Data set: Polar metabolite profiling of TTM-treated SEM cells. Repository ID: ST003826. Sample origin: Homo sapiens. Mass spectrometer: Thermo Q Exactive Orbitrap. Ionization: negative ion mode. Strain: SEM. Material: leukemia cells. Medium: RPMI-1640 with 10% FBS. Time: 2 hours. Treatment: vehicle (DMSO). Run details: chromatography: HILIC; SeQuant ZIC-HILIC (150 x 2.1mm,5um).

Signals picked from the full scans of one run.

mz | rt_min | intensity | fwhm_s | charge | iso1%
94.980 | 0.81 | 8.2e6 | 6 | - | -
94.980 | 0.97 | 7.7e6 | 7 | - | -
194.905 | 1.28 | 4.9e6 | 72 | - | -
885.553 | 1.37 | 5.0e6 | 14 | 1 | 49
788.548 | 1.37 | 4.0e6 | 16 | 1 | 46
654.303 | 1.39 | 7.9e6 | 10 | 1 | 30
820.573 | 1.47 | 5.2e6 | 50 | 1 | 48
374.245 | 1.47 | 5.1e6 | 22 | 1 | 25
846.590 | 1.47 | 4.3e6 | 39 | 1 | 56
227.021 | 1.51 | 1.1e7 | 18 | - | -
255.232 | 1.51 | 9.6e6 | 23 | - | -
283.264 | 1.51 | 8.8e6 | 20 | 1 | 16
332.005 | 1.51 | 6.1e6 | 18 | - | -
364.984 | 1.51 | 5.6e6 | 21 | - | -
335.016 | 1.51 | 5.2e6 | 18 | - | -
847.003 | 1.53 | 3.4e7 | 14 | 1 | 39
334.016 | 1.53 | 4.6e6 | 20 | - | -
306.985 | 1.57 | 2.2e7 | 18 | 1 | 13
242.012 | 1.57 | 2.2e7 | 18 | 1 | 10
350.975 | 1.57 | 2.0e7 | 18 | 1 | 15
265.028 | 1.57 | 3.9e6 | 18 | 1 | 15
422.995 | 1.58 | 3.8e8 | 18 | 1 | 19
379.006 | 1.58 | 3.2e8 | 18 | 1 | 17
226.017 | 1.58 | 1.1e8 | 18 | - | -
153.996 | 1.58 | 7.4e7 | 20 | 1 | 7
333.013 | 1.58 | 3.2e7 | 18 | - | -
454.967 | 1.58 | 6.5e6 | 18 | - | -
228.013 | 1.58 | 5.1e6 | 18 | 1 | 13
349.008 | 1.58 | 5.0e6 | 17 | - | -
347.034 | 1.58 | 4.4e6 | 18 | 1 | 18
293.175 | 1.58 | 4.0e6 | 54 | 1 | 21
485.991 | 1.58 | 3.9e6 | 41 | 1 | 19
547.962 | 1.64 | 1.3e7 | 33 | 1 | 25
94.980 | 1.64 | 9.1e6 | 14 | - | -
192.048 | 1.76 | 4.6e6 | 27 | 1 | 11
153.997 | 1.81 | 3.5e7 | 5 | - | -
120.999 | 2.20 | 5.4e6 | 7 | - | -
120.999 | 2.26 | 7.1e6 | 7 | - | -
646.986 | 2.28 | 9.8e6 | 19 | 1 | 30
155.985 | 2.30 | 9.9e6 | 20 | 1 | 6
170.001 | 2.57 | 6.5e6 | 19 | 1 | 9
178.992 | 2.61 | 8.5e7 | 76 | 1 | 7
193.007 | 2.61 | 2.5e7 | 154 | 1 | 9
222.981 | 2.61 | 2.4e7 | 61 | 1 | 9
150.002 | 2.61 | 6.8e6 | 75 | - | -
138.019 | 2.61 | 4.0e6 | 16 | - | -
164.989 | 2.62 | 9.4e6 | 32 | - | -
446.970 | 2.74 | 1.8e7 | 59 | 1 | 18
227.019 | 2.74 | 4.7e6 | 16 | 1 | 11
148.994 | 2.76 | 4.3e7 | 79 | 1 | 8
120.999 | 2.76 | 8.7e6 | 42 | - | -
94.980 | 2.82 | 9.9e6 | 89 | - | -
154.014 | 2.86 | 6.0e6 | 15 | 1 | 7
458.908 | 2.97 | 8.0e7 | 22 | 1 | 17
257.030 | 2.99 | 7.0e6 | 28 | 1 | 12
127.003 | 3.11 | 3.9e6 | 12 | - | -
107.991 | 3.15 | 5.5e6 | 7 | - | -
152.989 | 3.18 | 7.5e7 | 7 | - | -
138.986 | 3.18 | 4.7e6 | 7 | - | -
126.968 | 3.22 | 2.0e7 | 8 | - | -
94.980 | 3.22 | 9.4e6 | 36 | - | -
107.991 | 3.30 | 1.2e7 | 9 | - | -
428.931 | 3.32 | 1.2e8 | 23 | 1 | 17
426.967 | 3.32 | 6.7e6 | 23 | - | -
426.961 | 3.32 | 4.2e6 | 20 | - | -
427.939 | 3.34 | 1.7e8 | 22 | - | -
338.957 | 3.34 | 4.6e7 | 23 | 1 | 12
138.986 | 3.34 | 1.3e7 | 9 | - | -
155.966 | 3.34 | 4.9e6 | 34 | - | -
292.964 | 3.36 | 4.6e7 | 24 | 1 | 13
854.885 | 3.36 | 9.4e6 | 15 | 1 | 32
170.958 | 3.36 | 6.9e6 | 26 | - | -
153.006 | 3.36 | 4.0e6 | 15 | - | -
426.936 | 3.39 | 9.7e8 | 23 | - | -
184.961 | 3.39 | 1.7e8 | 30 | - | -
154.963 | 3.39 | 7.1e7 | 30 | - | -
228.950 | 3.39 | 4.5e7 | 29 | 1 | 6
126.968 | 3.39 | 2.7e7 | 23 | - | -
153.992 | 3.39 | 9.7e6 | 21 | - | -
136.004 | 3.39 | 5.6e6 | 29 | - | -
382.947 | 3.41 | 1.6e7 | 28 | - | -
186.956 | 3.41 | 1.6e7 | 28 | - | -
142.963 | 3.41 | 1.3e7 | 28 | - | -
229.958 | 3.41 | 9.5e6 | 94 | 1 | 9
291.956 | 3.41 | 6.1e6 | 30 | - | -
114.968 | 3.41 | 4.5e6 | 17 | - | -
289.953 | 3.43 | 7.8e6 | 29 | 1 | 18
426.906 | 3.43 | 6.9e6 | 22 | - | -
426.912 | 3.43 | 5.9e6 | 18 | - | -
430.926 | 3.43 | 4.9e6 | 23 | 1 | 21
110.991 | 3.45 | 4.5e7 | 18 | - | -
123.008 | 3.45 | 8.0e6 | 30 | - | -
156.958 | 3.45 | 7.0e6 | 33 | - | -
185.964 | 3.47 | 1.0e7 | 29 | - | -
822.911 | 3.55 | 1.7e7 | 23 | - | -
145.014 | 3.55 | 9.1e6 | 18 | - | -
153.992 | 3.55 | 8.3e6 | 5 | - | -
824.909 | 3.55 | 5.4e6 | 22 | - | -
124.994 | 3.57 | 1.3e7 | 47 | - | -
823.914 | 3.60 | 7.2e6 | 21 | - | -
110.991 | 3.62 | 6.2e7 | 17 | - | -
197.480 | 3.62 | 7.0e6 | 6 | - | -
139.989 | 3.64 | 1.8e7 | 10 | - | -
261.973 | 3.68 | 4.1e6 | 32 | - | -
117.019 | 3.70 | 4.9e6 | 11 | - | -
139.989 | 3.72 | 2.0e7 | 5 | 1 | 6
153.992 | 3.72 | 1.0e7 | 11 | - | -
107.991 | 3.76 | 1.5e7 | 95 | - | -
260.969 | 3.78 | 4.5e6 | 13 | - | -
139.989 | 3.80 | 2.5e7 | 8 | - | -
138.019 | 3.82 | 2.7e7 | 15 | 1 | 7
395.007 | 3.82 | 4.1e6 | 25 | - | -
110.991 | 3.83 | 7.0e7 | 13 | - | -
216.978 | 3.89 | 1.1e7 | 83 | - | -
164.017 | 3.91 | 6.8e6 | 31 | - | -
123.986 | 3.91 | 4.3e6 | 86 | - | -
153.991 | 3.95 | 6.3e6 | 5 | - | -
122.991 | 3.97 | 6.7e7 | 39 | - | -
277.995 | 3.97 | 9.0e6 | 20 | - | -
110.991 | 3.99 | 7.0e7 | 14 | - | -
139.989 | 3.99 | 3.3e7 | 11 | - | -
170.995 | 3.99 | 1.5e7 | 84 | - | -
87.996 | 3.99 | 5.7e6 | 14 | - | -
154.996 | 3.99 | 4.6e6 | 20 | - | -
200.013 | 3.99 | 4.2e6 | 13 | - | -
140.981 | 4.05 | 2.1e7 | 31 | - | -
257.959 | 4.05 | 5.3e6 | 25 | - | -
106.996 | 4.08 | 1.1e7 | 86 | - | -
262.988 | 4.08 | 4.1e6 | 13 | - | -
139.989 | 4.10 | 3.0e7 | 5 | - | -
227.004 | 4.10 | 2.5e7 | 82 | - | -
303.974 | 4.12 | 6.1e7 | 84 | - | -
231.989 | 4.12 | 3.6e7 | 83 | - | -
242.981 | 4.12 | 2.3e7 | 79 | - | -
140.981 | 4.12 | 2.2e7 | 6 | - | -
168.984 | 4.12 | 1.9e7 | 100 | - | -
112.986 | 4.12 | 4.9e6 | 30 | - | -
257.981 | 4.14 | 3.7e9 | 84 | - | -
275.979 | 4.14 | 7.9e7 | 85 | - | -
162.002 | 4.14 | 7.2e6 | 76 | - | -
256.973 | 4.14 | 5.2e6 | 18 | - | -
174.001 | 4.14 | 4.7e6 | 78 | - | -
352.980 | 4.16 | 6.0e6 | 77 | - | -
123.994 | 4.16 | 5.4e6 | 40 | - | -
110.991 | 4.18 | 7.0e7 | 16 | 1 | 7
278.983 | 4.18 | 5.0e6 | 74 | - | -
205.986 | 4.20 | 2.5e7 | 84 | - | -
257.999 | 4.20 | 9.0e6 | 82 | - | -
185.968 | 4.20 | 6.9e6 | 102 | - | -
230.989 | 4.22 | 3.6e7 | 83 | - | -
231.982 | 4.22 | 2.7e7 | 84 | - | -
257.967 | 4.22 | 2.6e7 | 84 | - | -
199.009 | 4.22 | 2.2e7 | 83 | - | -
257.992 | 4.22 | 1.8e7 | 79 | - | -
274.979 | 4.22 | 1.1e7 | 85 | - | -
154.995 | 4.22 | 4.2e6 | 22 | - | -
260.980 | 4.24 | 4.2e7 | 83 | - | -
214.986 | 4.24 | 4.8e6 | 56 | - | -
201.020 | 4.26 | 4.7e6 | 49 | - | -
138.991 | 4.26 | 3.9e6 | 20 | - | -
152.989 | 4.27 | 2.5e8 | 102 | 1 | 5
396.969 | 4.27 | 5.4e7 | 28 | - | -
352.970 | 4.27 | 3.0e7 | 83 | - | -
350.975 | 4.29 | 3.1e8 | 85 | - | -
140.981 | 4.29 | 2.4e7 | 48 | 1 | 13
257.970 | 4.29 | 2.3e7 | 64 | - | -
198.990 | 4.29 | 1.9e7 | 81 | - | -
230.981 | 4.29 | 1.2e7 | 78 | - | -
232.992 | 4.29 | 7.0e6 | 14 | - | -
225.996 | 4.29 | 4.7e6 | 41 | - | -
202.986 | 4.29 | 4.0e6 | 26 | - | -
139.989 | 4.31 | 3.0e7 | 8 | - | -
155.992 | 4.31 | 2.5e7 | 85 | - | -
309.984 | 4.31 | 1.0e7 | 67 | - | -
153.991 | 4.31 | 7.7e6 | 5 | - | -
228.978 | 4.31 | 7.4e6 | 47 | - | -
257.963 | 4.33 | 1.0e7 | 79 | - | -
171.014 | 4.33 | 7.2e6 | 79 | - | -
261.974 | 4.33 | 5.6e6 | 12 | - | -
277.975 | 4.35 | 9.2e6 | 15 | - | -
151.981 | 4.37 | 9.4e6 | 86 | - | -
215.994 | 4.37 | 8.3e6 | 82 | - | -
175.009 | 4.39 | 6.6e6 | 81 | - | -
261.980 | 4.41 | 3.1e7 | 82 | 1 | 10
201.991 | 4.41 | 1.2e7 | 28 | - | -
212.983 | 4.41 | 7.6e6 | 48 | - | -
257.959 | 4.43 | 4.8e6 | 6 | - | -
139.985 | 4.43 | 4.4e6 | 62 | - | -
124.986 | 4.45 | 4.3e6 | 87 | - | -
351.978 | 4.47 | 4.6e7 | 85 | - | -
197.480 | 4.47 | 1.5e7 | 33 | - | -
153.988 | 4.47 | 4.2e6 | 28 | - | -
304.977 | 4.49 | 9.9e6 | 77 | - | -
153.996 | 4.51 | 5.0e8 | 92 | 1 | 7
258.984 | 4.51 | 4.8e8 | 84 | - | -
138.986 | 4.51 | 4.8e8 | 84 | 1 | 8
259.984 | 4.51 | 4.2e8 | 84 | 1 | 9
259.977 | 4.51 | 3.1e8 | 84 | - | -
229.986 | 4.51 | 2.9e8 | 84 | - | -
169.991 | 4.51 | 2.1e8 | 84 | - | -
